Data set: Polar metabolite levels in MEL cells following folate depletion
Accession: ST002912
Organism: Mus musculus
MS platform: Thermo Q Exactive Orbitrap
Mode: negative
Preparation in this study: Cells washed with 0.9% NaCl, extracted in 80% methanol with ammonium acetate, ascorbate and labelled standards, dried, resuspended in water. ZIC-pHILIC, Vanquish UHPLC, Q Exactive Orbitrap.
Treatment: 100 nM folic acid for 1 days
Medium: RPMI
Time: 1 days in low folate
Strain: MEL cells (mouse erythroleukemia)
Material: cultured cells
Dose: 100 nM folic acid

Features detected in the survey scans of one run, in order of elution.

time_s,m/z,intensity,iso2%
536,227.086,2.3e5,-
536,323.080,2.1e5,-
536,108.938,1.7e5,-
536,366.111,1.4e5,-
536,229.084,8.9e4,-
538,134.895,5.2e5,-
538,134.865,4.3e5,-
538,766.114,3.2e5,-
538,448.124,2.9e5,-
538,136.863,2.4e5,-
538,100.004,2.3e5,-
538,129.056,2.2e5,-
538,74.962,2.0e5,-
538,394.081,2.0e5,-
538,331.556,1.9e5,-
538,327.058,1.7e5,-
538,125.001,1.6e5,-
538,292.032,1.5e5,-
538,230.020,1.5e5,-
538,396.047,1.3e5,-
538,84.951,1.3e5,-
538,201.803,1.2e5,-
538,319.032,1.0e5,-
538,335.044,9.5e4,-
538,513.199,9.5e4,-
538,265.148,9.0e4,-
540,199.806,4.6e5,-
540,226.049,3.3e5,-
540,316.118,3.2e5,-
540,274.982,2.6e5,-
540,428.110,2.3e5,-
540,254.698,2.3e5,-
540,228.966,2.0e5,-
540,396.097,1.8e5,-
540,281.249,1.6e5,-
540,430.114,1.5e5,-
540,188.010,1.4e5,-
540,136.892,1.3e5,-
540,241.073,1.3e5,-
540,387.155,1.1e5,-
540,466.134,9.4e4,-
540,154.999,8.0e4,-
540,511.102,4.3e4,-
542,192.989,3.7e5,-
542,353.091,2.5e5,-
542,357.069,2.1e5,-
542,310.115,1.8e5,-
542,328.118,1.8e5,-
542,436.160,1.7e5,-
542,378.086,1.5e5,-
542,211.084,1.1e5,-
542,115.040,9.8e4,-
542,170.045,9.5e4,-
542,294.180,9.5e4,-
542,143.108,8.7e4,-
542,171.067,8.2e4,-
542,156.031,7.3e4,-
542,395.101,6.7e4,-
545,92.048,3.1e5,-
545,337.042,2.6e5,-
545,166.044,2.1e5,-
545,380.048,2.1e5,-
545,346.561,1.8e5,-
545,380.074,1.6e5,-
545,248.024,1.2e5,-
545,352.095,8.9e4,-
545,112.041,7.3e4,-
545,143.072,6.0e4,-
545,126.020,5.8e4,-
545,371.085,5.5e4,-
545,100.988,4.6e4,-
547,694.133,5.0e5,-
547,254.016,4.5e5,-
547,135.971,2.2e5,-
547,116.960,2.1e5,-
547,365.054,1.7e5,-
547,144.976,1.6e5,-
547,243.028,1.2e5,-
547,102.056,9.3e4,-
547,156.968,8.5e4,-
547,94.993,8.1e4,-
547,336.328,8.0e4,-
547,125.025,7.1e4,-
547,166.015,6.9e4,-
547,207.034,6.6e4,-
547,74.025,6.1e4,-
549,166.055,4.0e5,-
549,397.081,3.9e5,-
549,76.970,3.8e5,-
549,143.035,3.5e5,-
549,378.074,3.1e5,-
549,321.047,3.1e5,-
549,172.958,2.8e5,-
549,374.115,2.7e5,-
549,114.056,2.6e5,-
549,408.061,2.2e5,-
549,219.176,1.9e5,-
549,141.017,1.7e5,-
549,227.202,1.4e5,-
549,149.046,1.4e5,-
